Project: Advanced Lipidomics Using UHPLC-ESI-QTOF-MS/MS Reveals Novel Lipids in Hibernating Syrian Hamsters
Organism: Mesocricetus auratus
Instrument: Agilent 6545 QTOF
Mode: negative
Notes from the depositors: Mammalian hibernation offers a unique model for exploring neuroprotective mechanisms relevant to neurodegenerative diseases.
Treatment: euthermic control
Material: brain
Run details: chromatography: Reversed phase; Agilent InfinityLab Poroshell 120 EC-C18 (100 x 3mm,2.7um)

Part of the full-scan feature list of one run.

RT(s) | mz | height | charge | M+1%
41 | 403.008 | 5.7e3 | - | -
41 | 347.047 | 4.2e3 | - | -
41 | 609.305 | 1.5e3 | - | -
41 | 629.156 | 7.6e3 | 1 | 26
41 | 613.139 | 4.8e3 | 1 | 29
41 | 226.035 | 4.0e3 | - | -
41 | 651.137 | 3.6e3 | - | -
41 | 606.074 | 3.0e3 | - | -
41 | 629.274 | 2.6e3 | - | -
41 | 284.088 | 2.3e3 | - | -
41 | 615.258 | 2.2e3 | - | -
41 | 581.275 | 2.1e3 | - | -
41 | 155.045 | 1.8e3 | - | -
41 | 595.290 | 1.7e3 | - | -
41 | 241.081 | 1.7e3 | - | -
41 | 643.291 | 1.7e3 | - | -
41 | 281.044 | 1.4e3 | - | -
42 | 455.085 | 7.0e3 | - | -
42 | 290.978 | 5.8e3 | - | -
42 | 565.047 | 3.4e3 | - | -
42 | 302.098 | 3.0e3 | - | -
42 | 186.041 | 2.8e3 | - | -
42 | 454.089 | 2.0e3 | - | -
42 | 367.028 | 1.7e3 | - | -
42 | 423.034 | 1.4e3 | - | -
42 | 282.030 | 1.2e3 | - | -
42 | 271.990 | 1.1e3 | - | -
42 | 530.095 | 1.1e3 | - | -
42 | 445.020 | 1.0e3 | - | -
42 | 211.061 | 1.0e3 | - | -
42 | 401.050 | 7.6e3 | - | -
42 | 158.973 | 7.5e3 | - | -
42 | 156.030 | 6.5e3 | - | -
42 | 188.983 | 4.7e3 | - | -
42 | 382.099 | 3.0e3 | - | -
42 | 425.073 | 2.5e3 | - | -
42 | 438.095 | 2.1e3 | - | -
42 | 411.055 | 1.7e3 | - | -
43 | 333.059 | 7.7e3 | - | -
43 | 456.092 | 7.1e3 | - | -
43 | 218.067 | 6.0e3 | - | -
43 | 207.014 | 5.2e3 | - | -
43 | 612.189 | 5.0e3 | - | -
43 | 117.019 | 4.9e3 | - | -
43 | 268.013 | 4.4e3 | - | -
43 | 224.023 | 3.8e3 | - | -
43 | 626.204 | 3.6e3 | - | -
43 | 200.056 | 3.2e3 | - | -
43 | 238.002 | 3.1e3 | - | -
43 | 238.039 | 2.8e3 | - | -
43 | 182.013 | 2.7e3 | - | -
43 | 497.159 | 2.6e3 | - | -
43 | 496.112 | 2.4e3 | - | -
43 | 560.142 | 2.2e3 | - | -
43 | 270.028 | 2.2e3 | - | -
43 | 254.034 | 2.1e3 | - | -
43 | 235.987 | 1.9e3 | - | -
43 | 226.003 | 1.8e3 | - | -
43 | 469.102 | 1.5e3 | - | -
43 | 243.027 | 1.5e3 | - | -
43 | 391.033 | 1.4e3 | - | -
43 | 275.087 | 1.2e3 | - | -
43 | 216.088 | 1.1e3 | - | -
43 | 123.969 | 8.1e3 | - | -
43 | 163.024 | 7.6e3 | - | -
43 | 191.019 | 7.5e3 | - | -
43 | 167.997 | 7.4e3 | - | -
43 | 240.018 | 6.8e3 | - | -
43 | 129.019 | 6.8e3 | - | -
43 | 241.012 | 6.4e3 | - | -
43 | 339.032 | 5.0e3 | - | -
43 | 111.045 | 4.9e3 | - | -
43 | 106.981 | 4.8e3 | - | -
43 | 131.035 | 4.6e3 | - | -
43 | 147.030 | 4.4e3 | - | -
43 | 278.088 | 4.4e3 | - | -
43 | 246.989 | 4.4e3 | - | -
43 | 144.067 | 4.2e3 | - | -
43 | 337.046 | 4.0e3 | - | -
43 | 290.088 | 3.8e3 | - | -
43 | 196.027 | 3.7e3 | - | -
43 | 283.068 | 3.5e3 | - | -
43 | 171.004 | 3.5e3 | - | -
43 | 170.045 | 3.3e3 | - | -
43 | 196.972 | 3.1e3 | - | -
43 | 415.071 | 3.1e3 | - | -
43 | 161.007 | 3.1e3 | - | -
43 | 287.077 | 3.0e3 | - | -
43 | 260.079 | 2.9e3 | - | -
43 | 251.055 | 2.8e3 | - | -
43 | 324.092 | 2.6e3 | - | -
43 | 244.046 | 2.6e3 | - | -
43 | 276.037 | 2.5e3 | - | -
43 | 160.062 | 2.5e3 | - | -
43 | 142.051 | 2.4e3 | - | -
43 | 289.033 | 2.4e3 | - | -
43 | 480.116 | 2.4e3 | - | -
43 | 278.052 | 2.3e3 | - | -
43 | 102.965 | 2.2e3 | - | -
43 | 294.082 | 2.1e3 | - | -
43 | 116.035 | 2.1e3 | - | -
43 | 202.071 | 2.0e3 | - | -
43 | 204.051 | 1.9e3 | - | -
43 | 261.097 | 1.9e3 | - | -
43 | 455.151 | 1.8e3 | - | -
43 | 329.123 | 1.7e3 | - | -
43 | 1043.971 | 1.7e3 | - | -
43 | 159.066 | 1.7e3 | - | -
43 | 264.072 | 1.7e3 | - | -
43 | 250.004 | 1.5e3 | - | -
43 | 159.029 | 1.5e3 | - | -
43 | 158.046 | 1.5e3 | - | -
43 | 210.007 | 1.5e3 | - | -
43 | 215.099 | 1.4e3 | - | -
43 | 289.092 | 1.4e3 | - | -
43 | 345.116 | 1.4e3 | - | -
43 | 192.032 | 1.3e3 | - | -
43 | 301.092 | 1.3e3 | - | -
43 | 169.051 | 1.3e3 | - | -
43 | 1049.037 | 1.3e3 | - | -
43 | 407.066 | 1.3e3 | - | -
43 | 112.076 | 1.2e3 | - | -
43 | 100.077 | 1.2e3 | - | -
43 | 379.071 | 1.2e3 | - | -
43 | 190.018 | 1.1e3 | - | -
43 | 327.108 | 1.0e3 | - | -
44 | 137.024 | 8.1e3 | - | -
44 | 187.071 | 8.0e3 | - | -
44 | 126.019 | 7.8e3 | - | -
44 | 144.030 | 7.7e3 | - | -
44 | 103.003 | 5.8e3 | - | -
44 | 182.045 | 5.4e3 | - | -
44 | 287.050 | 4.0e3 | - | -
44 | 173.046 | 3.9e3 | - | -
44 | 301.065 | 3.8e3 | - | -
44 | 138.056 | 3.7e3 | - | -
44 | 219.087 | 3.3e3 | - | -
44 | 203.092 | 3.2e3 | - | -
44 | 423.096 | 3.0e3 | - | -
44 | 381.086 | 2.5e3 | - | -
44 | 187.097 | 2.4e3 | - | -
44 | 134.864 | 2.4e3 | - | -
44 | 243.087 | 2.2e3 | - | -
44 | 156.066 | 2.2e3 | - | -
44 | 189.040 | 2.2e3 | - | -
44 | 205.071 | 2.2e3 | - | -
44 | 421.186 | 1.9e3 | - | -
44 | 275.113 | 1.9e3 | - | -
44 | 287.114 | 1.9e3 | - | -
44 | 205.035 | 1.8e3 | - | -
44 | 173.083 | 1.8e3 | - | -
44 | 381.192 | 1.8e3 | - | -
44 | 439.196 | 1.8e3 | - | -
44 | 230.067 | 1.8e3 | - | -
44 | 229.072 | 1.7e3 | - | -
44 | 191.056 | 1.6e3 | - | -
44 | 453.177 | 1.6e3 | - | -
44 | 313.129 | 1.6e3 | - | -
44 | 455.191 | 1.6e3 | - | -
44 | 241.108 | 1.5e3 | - | -
44 | 233.103 | 1.5e3 | - | -
44 | 215.094 | 1.4e3 | - | -
44 | 437.181 | 1.4e3 | - | -
44 | 255.087 | 1.3e3 | - | -
44 | 183.028 | 1.3e3 | - | -
44 | 413.180 | 1.2e3 | - | -
44 | 271.117 | 1.1e3 | - | -
44 | 262.093 | 1.1e3 | - | -
44 | 187.024 | 1.1e3 | - | -
44 | 227.092 | 1.1e3 | - | -
44 | 183.067 | 1.1e3 | - | -
44 | 157.050 | 1.0e3 | - | -
44 | 202.036 | 9.9e2 | - | -
44 | 127.076 | 9.6e2 | - | -
44 | 232.046 | 6.1e3 | 1 | 27
44 | 147.066 | 4.9e3 | - | -
44 | 145.014 | 3.8e3 | - | -
44 | 423.201 | 2.1e3 | - | -
44 | 259.120 | 1.7e3 | - | -
44 | 243.124 | 1.6e3 | - | -
44 | 214.048 | 1.6e3 | - | -
45 | 168.027 | 5.9e3 | - | -
45 | 100.040 | 2.7e3 | - | -
45 | 240.050 | 2.6e3 | - | -
45 | 188.020 | 2.6e3 | - | -
45 | 215.032 | 2.1e3 | - | -
45 | 149.045 | 1.6e3 | - | -
45 | 220.082 | 1.6e3 | - | -
45 | 143.046 | 1.5e3 | - | -
45 | 180.990 | 9.9e2 | - | -
45 | 257.075 | 6.5e3 | - | -
45 | 101.024 | 6.5e3 | - | -
45 | 243.062 | 6.4e3 | - | -
45 | 242.075 | 5.9e3 | - | -
45 | 180.062 | 5.9e3 | - | -
45 | 1083.983 | 5.1e3 | 1 | 24
45 | 113.024 | 5.0e3 | - | -
45 | 239.077 | 4.7e3 | - | -
45 | 333.094 | 3.7e3 | - | -
45 | 430.072 | 3.4e3 | - | -
